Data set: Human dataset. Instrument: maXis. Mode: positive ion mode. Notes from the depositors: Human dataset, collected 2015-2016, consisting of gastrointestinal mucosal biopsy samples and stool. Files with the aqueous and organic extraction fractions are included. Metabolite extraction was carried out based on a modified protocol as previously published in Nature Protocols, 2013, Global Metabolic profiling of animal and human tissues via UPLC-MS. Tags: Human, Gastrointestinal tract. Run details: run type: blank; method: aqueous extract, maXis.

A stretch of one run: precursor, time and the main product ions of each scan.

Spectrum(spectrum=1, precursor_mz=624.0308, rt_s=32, peaks=[(477.9869,547),(540.0038,1215),(558.0137,415),(622.0282,10000)])

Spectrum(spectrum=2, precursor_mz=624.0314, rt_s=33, peaks=[(477.9872,573),(540.0040,1400),(558.0143,430),(622.0289,10000)])

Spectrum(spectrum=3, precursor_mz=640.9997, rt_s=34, peaks=[(147.1590,1078),(197.9359,872),(336.1610,1019),(372.0125,1034),(411.9322,901),(412.9576,872),(455.9943,1182),(517.9978,2571),(522.0082,1610),(539.9975,916),(550.0372,1122),(579.6841,975),(602.0162,10000),(602.1129,1581),(603.0202,2983),(604.0245,901),(617.9557,931),(619.9562,1152)])

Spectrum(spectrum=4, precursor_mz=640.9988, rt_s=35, peaks=[(212.9133,1276),(276.9832,1144),(289.9599,1370),(296.9412,1276),(308.9367,1313),(354.9297,1088),(413.9688,1444),(441.3955,1201),(455.9841,2477),(464.3633,1107),(477.9985,1219),(482.9822,1182),(538.0203,3601),(540.0080,2627),(582.0140,1107),(582.2280,1125),(602.0194,10000),(603.0171,3020)])

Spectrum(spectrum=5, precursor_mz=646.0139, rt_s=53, peaks=[(133.8570,829),(217.9604,988),(252.1461,988),(287.8895,900),(345.0086,952),(357.2101,1041),(359.2492,900),(377.9706,900),(387.2514,917),(407.0005,829),(429.8742,793),(445.0863,793),(447.0973,811),(457.2458,1076),(462.9848,900),(602.0076,829),(622.0284,988),(644.0076,10000)])

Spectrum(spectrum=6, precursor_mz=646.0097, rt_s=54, peaks=[(99.0033,864),(161.0199,1213),(200.0555,980),(210.9107,930),(231.1063,1013),(347.2052,930),(456.8590,1047),(481.7944,947),(495.0743,964),(517.4896,947),(520.0113,914),(558.0043,947),(560.2275,864),(594.0815,897),(601.9941,864),(602.0245,964),(622.0217,914),(644.0088,10000)])

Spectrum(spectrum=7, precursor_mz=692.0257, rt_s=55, peaks=[(158.0123,1106),(163.0263,970),(286.0207,1106),(319.0437,909),(323.0327,955),(378.0363,1076),(379.0302,924),(382.0159,1106),(396.4231,1015),(502.9425,1015),(540.0016,1030),(582.0049,1197),(602.0266,1788),(613.9393,894),(622.0245,10000),(623.0280,4060),(624.0455,1227),(673.9496,939)])

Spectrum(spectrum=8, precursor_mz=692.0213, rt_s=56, peaks=[(136.9983,919),(140.9967,1342),(159.0062,919),(269.9912,1254),(312.2281,962),(416.1828,933),(477.9822,1632),(487.9002,962),(524.4084,1050),(540.0046,2988),(602.0096,1050),(615.9850,919),(622.0262,10000),(623.0243,2842),(629.0382,1006),(639.9415,1006),(647.0278,1064),(667.9860,947)])

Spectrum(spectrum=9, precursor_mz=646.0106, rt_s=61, peaks=[(219.9165,1089),(292.0768,988),(337.8796,1210),(341.2421,887),(347.1793,1492),(357.0675,1492),(365.1395,948),(373.9932,1230),(417.1853,1250),(427.8122,1210),(488.1245,1089),(510.7159,1109),(521.9854,1149),(540.0009,1190),(545.1890,968),(644.0090,10000),(644.1292,1169),(646.0065,1351)])

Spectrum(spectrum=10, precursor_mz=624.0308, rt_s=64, peaks=[(477.9863,579),(540.0035,1531),(558.0131,478),(622.0285,10000)])

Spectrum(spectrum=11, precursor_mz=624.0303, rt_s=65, peaks=[(393.9677,463),(477.9860,628),(540.0032,1621),(558.0131,478),(622.0285,10000)])

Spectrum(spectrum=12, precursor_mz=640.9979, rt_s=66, peaks=[(126.0048,605),(143.1429,605),(204.9719,580),(299.1272,580),(373.9537,850),(393.9673,613),(409.1772,712),(476.9877,605),(498.0042,1006),(518.0125,883),(540.0027,580),(562.0062,556),(582.0131,867),(582.0702,548),(583.0350,507),(602.0182,10000),(603.0211,2216),(625.7278,548)])

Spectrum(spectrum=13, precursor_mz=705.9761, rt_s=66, peaks=[(314.1033,1317),(329.0232,1048),(487.9489,1183),(517.9886,1168),(562.0106,928),(571.5053,1063),(572.7510,1003),(582.0057,1377),(583.0101,1453),(602.0201,5942),(603.0217,1632),(622.0242,1587),(637.9664,1048),(644.0051,2440),(665.9645,1572),(685.9755,1692),(690.0043,973),(705.9792,10000)])

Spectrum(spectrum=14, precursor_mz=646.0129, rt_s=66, peaks=[(229.0742,1121),(302.9312,858),(309.1137,876),(322.2260,999),(336.9485,928),(337.2016,999),(343.1800,788),(372.0699,911),(384.9473,893),(397.9922,963),(416.9702,840),(438.0319,876),(454.1612,876),(483.8214,840),(622.0239,840),(644.0048,10000),(644.1416,1542),(646.0116,1033)])

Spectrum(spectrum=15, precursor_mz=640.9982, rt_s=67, peaks=[(248.9747,1266),(273.9809,734),(309.9635,699),(311.0125,761),(371.9623,885),(373.9618,1053),(393.9634,974),(455.9796,1337),(457.9731,840),(517.9949,1495),(561.9981,761),(582.0140,938),(599.9507,663),(602.0172,10000),(603.0250,1991),(604.0246,858),(619.9572,770),(631.4938,699)])

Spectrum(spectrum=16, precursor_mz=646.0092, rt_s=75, peaks=[(157.0071,1022),(183.1144,1089),(247.9628,787),(284.1181,821),(286.9799,837),(319.1968,787),(337.2041,1290),(339.1992,1055),(340.2148,787),(343.1948,804),(345.1936,921),(363.8948,921),(382.8909,854),(450.8125,854),(523.0078,905),(547.1646,821),(602.0195,1692),(644.0077,10000)])

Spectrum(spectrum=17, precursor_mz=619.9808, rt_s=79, peaks=[(269.9354,432),(289.9405,474),(331.9514,944),(351.9573,728),(353.9518,560),(393.9679,2345),(413.9739,1328),(415.9696,1165),(455.9846,1895),(457.9796,533),(475.9911,2429),(477.9871,3804),(540.0032,10000),(541.0043,966),(558.0133,3154)])

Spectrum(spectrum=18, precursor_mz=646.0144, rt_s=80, peaks=[(152.9932,736),(214.9135,798),(297.1640,767),(307.9720,798),(333.9451,751),(340.9338,736),(359.2570,1013),(382.8365,798),(420.1300,706),(422.8561,1119),(478.7891,889),(480.2211,844),(542.5942,736),(564.1777,844),(570.6503,1043),(644.0078,10000),(644.0790,905),(644.1345,1227)])

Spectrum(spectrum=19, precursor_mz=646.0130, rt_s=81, peaks=[(284.9630,1060),(317.9975,872),(318.1571,957),(319.9785,872),(340.2332,906),(341.2459,1060),(378.8448,872),(382.9376,872),(412.9292,1060),(451.1671,923),(455.7470,889),(486.3125,906),(498.1579,872),(524.9325,991),(574.8748,837),(583.0246,2170),(602.1226,872),(644.0062,10000)])

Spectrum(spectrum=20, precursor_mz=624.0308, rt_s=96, peaks=[(393.9683,406),(477.9870,577),(540.0035,1526),(558.0140,464),(622.0289,10000)])

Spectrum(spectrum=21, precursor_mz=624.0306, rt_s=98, peaks=[(477.9867,659),(540.0032,1423),(558.0141,461),(622.0285,10000)])

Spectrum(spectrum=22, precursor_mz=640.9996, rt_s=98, peaks=[(125.9936,891),(147.9509,1055),(249.9259,903),(435.9767,1067),(455.9762,2169),(477.9796,1055),(517.9958,1337),(520.7326,984),(540.0018,1747),(561.9967,1020),(563.0144,961),(582.0161,1078),(602.0171,10000),(602.0931,1301),(602.1301,997),(603.0172,1805),(622.0156,1289),(641.0020,1055)])

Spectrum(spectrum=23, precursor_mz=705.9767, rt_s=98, peaks=[(227.9924,1188),(393.9655,1346),(467.2935,1228),(540.0033,1525),(572.0185,1248),(579.8561,1228),(582.0058,2654),(601.9614,1387),(602.0190,7764),(603.0213,2971),(604.0457,1327),(622.0300,2396),(644.0072,6973),(645.0130,1782),(685.8906,1188),(685.9752,1703),(703.9916,1465),(705.9731,10000)])

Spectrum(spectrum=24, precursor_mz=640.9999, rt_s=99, peaks=[(327.9855,867),(348.2655,1003),(479.9944,942),(491.2430,892),(517.9957,1525),(521.9852,1190),(540.0081,1884),(562.0023,2020),(563.0187,1103),(576.9591,867),(582.0101,1561),(602.0192,10000),(603.0297,1412),(604.0164,1103),(605.0084,1165),(617.9670,880),(619.9616,1277),(622.0160,1028)])

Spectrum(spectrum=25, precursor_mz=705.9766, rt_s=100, peaks=[(254.9442,1537),(270.9328,1333),(366.1733,1204),(414.4897,1260),(422.8273,1315),(497.9802,1351),(518.0060,1686),(539.9982,1686),(581.0917,1296),(582.0109,3538),(602.0206,4888),(603.0103,1852),(622.0331,2260),(644.0121,4353),(645.0067,1407),(685.9675,2612),(689.9904,1593),(705.9791,10000)])

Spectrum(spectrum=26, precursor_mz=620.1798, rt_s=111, peaks=[(269.9342,590),(289.9415,573),(329.9570,482),(331.9521,1440),(333.9480,532),(351.9585,829),(353.9520,567),(373.9632,500),(393.9677,2318),(413.9741,1355),(415.9706,1287),(455.9854,1821),(457.9798,818),(475.9905,2023),(477.9868,4233),(540.0038,10000),(541.0056,1035),(558.0140,3359)])

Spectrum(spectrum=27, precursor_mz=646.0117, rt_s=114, peaks=[(122.9841,854),(158.9583,772),(186.9565,718),(220.0403,664),(235.0515,826),(243.8171,745),(250.1777,718),(350.9601,813),(365.1319,772),(371.9548,759),(387.2008,989),(402.9167,691),(489.0471,691),(540.0181,677),(583.0148,962),(602.0123,1097),(642.0776,691),(644.0083,10000)])

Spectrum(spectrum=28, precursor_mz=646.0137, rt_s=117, peaks=[(242.8249,890),(266.8941,997),(295.2036,1263),(314.2582,943),(358.8727,1068),(370.9625,890),(378.0597,872),(391.1534,1121),(447.8628,908),(458.7646,943),(463.8065,890),(476.1306,908),(489.1261,961),(496.9028,997),(555.0645,1228),(642.2235,1282),(644.0058,10000),(646.0092,925)])

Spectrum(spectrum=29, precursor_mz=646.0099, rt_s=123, peaks=[(125.9937,958),(286.0108,823),(348.9039,629),(356.2830,659),(363.2655,928),(407.9999,913),(419.7715,688),(420.8677,943),(447.1354,688),(476.2436,869),(557.0145,629),(581.9738,629),(583.0389,853),(586.1725,764),(602.0192,1123),(603.0158,869),(643.8669,1123),(644.0068,10000)])

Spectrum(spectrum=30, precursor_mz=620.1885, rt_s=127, peaks=[(269.9348,541),(289.9409,706),(290.9249,551),(291.9364,468),(331.9519,1068),(333.9468,441),(351.9577,867),(353.9523,670),(393.9680,2174),(413.9745,1504),(415.9703,1415),(455.9850,1606),(457.9812,459),(475.9914,2067),(477.9864,3660),(540.0038,10000),(541.0060,995),(558.0136,2942)])

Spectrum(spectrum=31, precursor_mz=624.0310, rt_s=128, peaks=[(477.9866,544),(540.0039,1449),(558.0142,455),(622.0286,10000)])

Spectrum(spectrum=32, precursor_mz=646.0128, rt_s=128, peaks=[(162.9199,726),(273.9876,782),(319.1861,754),(330.9117,797),(337.2042,811),(357.9735,626),(367.1936,754),(377.1522,626),(394.8421,640),(400.9164,726),(413.8791,811),(436.7890,683),(458.9353,697),(582.0029,754),(627.1858,797),(643.8622,768),(644.0071,10000),(644.1230,882)])

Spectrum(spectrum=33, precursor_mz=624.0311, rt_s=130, peaks=[(477.9868,630),(540.0036,1367),(558.0133,420),(622.0285,10000)])

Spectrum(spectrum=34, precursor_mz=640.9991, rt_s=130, peaks=[(156.9822,899),(288.9870,982),(318.7140,1107),(331.2083,1134),(331.3313,1134),(434.0017,996),(519.8533,927),(519.9847,968),(522.0012,941),(539.9940,2449),(541.9996,1438),(562.0069,1162),(581.9995,1785),(582.0489,1010),(602.0167,10000),(602.1715,1536),(603.0120,2559),(637.9805,1853)])

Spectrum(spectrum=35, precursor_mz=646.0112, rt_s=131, peaks=[(177.0065,1147),(179.0088,1049),(305.9069,885),(332.9325,738),(359.1742,738),(376.9438,754),(387.2507,885),(392.8578,1328),(406.0230,738),(454.9708,853),(511.9073,836),(552.4454,803),(603.9483,820),(618.8109,770),(632.9886,1000),(637.2767,951),(644.0033,10000),(644.0927,1000)])

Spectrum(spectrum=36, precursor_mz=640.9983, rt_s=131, peaks=[(186.9600,839),(248.9780,1092),(278.9684,839),(327.9893,793),(455.9807,816),(456.9991,920),(518.0074,1840),(519.9983,1092),(538.0067,873),(582.0084,2046),(601.1719,839),(602.0194,10000),(602.0963,851),(603.0147,1483),(604.0206,1023),(617.8705,804),(619.9944,1104),(637.9696,1368)])

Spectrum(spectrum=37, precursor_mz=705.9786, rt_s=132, peaks=[(294.8999,1337),(310.9968,1232),(447.9388,2255),(450.2177,1482),(455.8277,1337),(478.0022,1294),(490.8997,1273),(539.9968,2296),(582.0025,1879),(582.0859,1190),(602.0179,7788),(603.0290,2568),(622.0208,2505),(644.0100,6265),(645.0081,2673),(658.0113,1503),(685.9673,2192),(705.9771,10000)])

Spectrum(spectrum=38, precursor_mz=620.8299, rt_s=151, peaks=[(125.9912,458),(269.9352,538),(289.9416,567),(290.9252,612),(329.9557,429),(331.9523,1213),(351.9570,1070),(353.9547,461),(393.9680,2307),(413.9751,1218),(415.9698,1475),(455.9847,1998),(457.9808,638),(475.9911,2278),(477.9870,3643),(540.0036,10000),(541.0060,1182),(558.0136,3003)])

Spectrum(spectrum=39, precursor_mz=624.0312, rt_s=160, peaks=[(477.9874,623),(540.0043,1511),(558.0138,426),(622.0292,10000)])

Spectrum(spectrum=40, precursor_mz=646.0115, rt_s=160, peaks=[(189.9227,774),(289.9137,1064),(331.2157,936),(358.8618,1145),(361.2720,806),(375.9335,823),(403.9271,790),(432.8101,806),(446.9173,871),(477.9893,855),(481.7559,774),(548.7282,968),(555.9833,823),(569.6255,903),(602.0258,1355),(605.0042,919),(644.0093,10000),(644.1192,806)])

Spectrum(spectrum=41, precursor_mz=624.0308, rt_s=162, peaks=[(477.9865,571),(540.0040,1377),(558.0144,445),(622.0283,10000)])

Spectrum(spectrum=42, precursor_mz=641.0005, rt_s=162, peaks=[(207.9883,817),(248.9773,1168),(267.9443,829),(268.0810,917),(315.9805,829),(357.3045,905),(455.9801,1231),(497.9984,1244),(518.0125,1370),(519.0098,1520),(539.9977,1558),(541.9956,917),(582.0092,1394),(602.0186,10000),(603.0195,2136),(622.0190,1143),(637.9755,854),(640.9944,1282)])

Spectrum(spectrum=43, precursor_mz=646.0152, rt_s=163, peaks=[(101.0171,808),(215.1206,745),(241.0535,745),(247.0935,951),(274.8999,824),(300.9178,935),(400.8691,903),(405.9271,760),(465.9113,760),(517.8206,999),(567.0571,967),(581.0109,760),(602.0300,1110),(602.1425,967),(605.3558,776),(642.1789,792),(643.8170,1553),(644.0067,10000)])

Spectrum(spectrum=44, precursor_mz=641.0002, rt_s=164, peaks=[(254.9320,718),(290.9253,812),(304.9413,801),(371.9692,791),(455.9789,833),(475.9967,978),(500.0010,947),(517.9968,1322),(538.0189,1144),(540.0013,1592),(541.9999,781),(582.0150,3101),(597.9590,801),(599.9558,791),(602.0198,10000),(603.0244,2268),(637.9751,853),(638.9792,999)])

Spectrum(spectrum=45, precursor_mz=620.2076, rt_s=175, peaks=[(269.9355,593),(289.9428,742),(290.9254,507),(291.9360,492),(331.9519,1281),(351.9576,851),(353.9539,786),(393.9686,2345),(395.9641,462),(413.9742,1348),(415.9704,1666),(455.9850,1881),(457.9815,642),(475.9907,2440),(477.9866,3740),(540.0034,10000),(541.0061,1082),(558.0137,3276)])

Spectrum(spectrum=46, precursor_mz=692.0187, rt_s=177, peaks=[(159.0061,1139),(177.0197,1068),(185.9767,1157),(307.8813,1139),(382.0163,997),(415.9686,1246),(441.7925,1210),(455.9788,1014),(475.9834,1085),(500.0007,997),(520.0133,1192),(539.9990,1921),(540.9933,1014),(602.0262,4377),(603.0167,1032),(622.0253,10000),(639.0090,1050),(649.4780,1246)])

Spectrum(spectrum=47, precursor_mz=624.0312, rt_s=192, peaks=[(477.9868,531),(540.0037,1298),(558.0135,431),(622.0288,10000)])

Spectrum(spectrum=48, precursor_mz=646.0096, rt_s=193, peaks=[(233.0720,755),(274.9296,769),(281.9980,1119),(337.2116,699),(397.8182,839),(459.1826,769),(473.0999,909),(477.9113,797),(481.1890,755),(501.1393,825),(517.1967,741),(518.0876,839),(522.9037,741),(552.1514,965),(552.7915,839),(583.9758,755),(602.0597,825),(644.0075,10000)])

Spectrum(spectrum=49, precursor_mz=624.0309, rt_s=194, peaks=[(477.9868,511),(540.0043,1305),(622.0286,10000)])

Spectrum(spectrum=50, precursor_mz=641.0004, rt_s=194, peaks=[(142.0156,983),(181.7881,939),(186.9621,1098),(250.0142,939),(269.9360,1661),(343.2023,925),(347.9210,1026),(394.9686,1026),(518.0015,2081),(555.9552,1185),(559.9838,1026),(562.0264,1589),(582.0143,1879),(602.0181,10000),(603.0236,968),(604.0297,1185),(617.9673,983),(637.9686,1026)])

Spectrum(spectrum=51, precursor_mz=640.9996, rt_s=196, peaks=[(227.9523,713),(435.9756,611),(455.9852,775),(499.9905,611),(517.9977,1426),(521.9933,869),(538.0066,595),(540.0002,783),(542.0065,1010),(562.0088,979),(582.0164,908),(600.9625,728),(602.0189,10000),(603.0157,713),(604.0154,626),(619.9487,595),(622.0193,713),(637.9649,908)])

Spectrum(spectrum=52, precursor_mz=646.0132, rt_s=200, peaks=[(235.9669,820),(286.9834,936),(317.2042,820),(318.9875,1355),(337.2011,820),(340.9230,1003),(371.0088,886),(407.8236,986),(409.9257,836),(463.0967,870),(480.2998,903),(520.1935,970),(521.9949,1121),(583.0106,1171),(602.0067,1405),(642.6777,1237),(644.0053,10000),(644.1601,1187)])

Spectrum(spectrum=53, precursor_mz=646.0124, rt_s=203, peaks=[(164.0306,1086),(296.8764,1168),(320.8505,921),(331.2120,938),(335.1305,822),(355.2072,855),(357.2256,1003),(358.8166,773),(374.1973,773),(428.4377,855),(435.1746,773),(518.0151,1069),(524.0314,1020),(573.0369,872),(582.0175,855),(602.0079,855),(644.0084,10000),(644.1591,970)])

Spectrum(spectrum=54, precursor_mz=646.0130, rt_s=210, peaks=[(256.0025,994),(311.8635,1123),(323.2012,1598),(337.2007,1080),(341.2278,1210),(423.1099,1166),(457.1276,1188),(467.1866,994),(531.1450,1296),(556.0069,1210),(561.9966,1252),(602.0212,3694),(624.9927,994),(637.5782,1231),(641.1317,1361),(643.0155,1404),(644.0042,10000),(644.0908,1426)])

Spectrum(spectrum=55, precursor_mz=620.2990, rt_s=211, peaks=[(269.9360,512),(289.9419,618),(290.9260,547),(291.9370,493),(331.9521,1344),(351.9577,953),(353.9531,562),(393.9684,2371),(413.9745,1562),(415.9702,1340),(455.9854,1855),(457.9801,735),(475.9909,2024),(477.9869,3962),(540.0040,10000),(541.0045,1019),(558.0136,3291),(559.0137,414)])

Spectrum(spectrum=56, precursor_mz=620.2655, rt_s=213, peaks=[(269.9362,511),(287.9460,581),(289.9417,649),(291.9356,522),(331.9520,1194),(351.9574,768),(373.9622,428),(393.9681,2252),(413.9749,1213),(415.9698,1216),(455.9848,2018),(457.9792,799),(475.9916,1898),(477.9865,3940),(478.9872,431),(540.0037,10000),(541.0050,859),(558.0131,3052)])

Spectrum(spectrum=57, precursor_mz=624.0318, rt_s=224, peaks=[(477.9875,464),(540.0042,1199),(622.0287,10000)])

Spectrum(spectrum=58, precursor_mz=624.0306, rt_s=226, peaks=[(477.9870,510),(540.0038,1315),(622.0287,10000)])

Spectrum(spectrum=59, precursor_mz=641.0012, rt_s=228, peaks=[(99.9949,1195),(125.0362,1271),(286.9330,1014),(311.9408,1014),(337.9933,1089),(365.0602,1316),(391.9761,983),(437.9783,999),(453.9881,1483),(477.9852,1180),(517.9938,2300),(519.9974,1059),(562.0049,1619),(582.0126,1422),(602.0198,10000),(619.9620,983),(637.9672,1089),(641.0082,1044)])

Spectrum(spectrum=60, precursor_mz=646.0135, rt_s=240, peaks=[(212.1050,998),(309.1594,835),(319.1899,1080),(348.8931,978),(355.2073,815),(358.8769,957),(391.0242,1059),(405.2386,937),(408.0686,1447),(409.1695,815),(435.0586,815),(471.1170,896),(506.1224,1120),(523.1855,774),(529.2775,876),(603.0258,794),(643.9382,815),(644.0089,10000)])
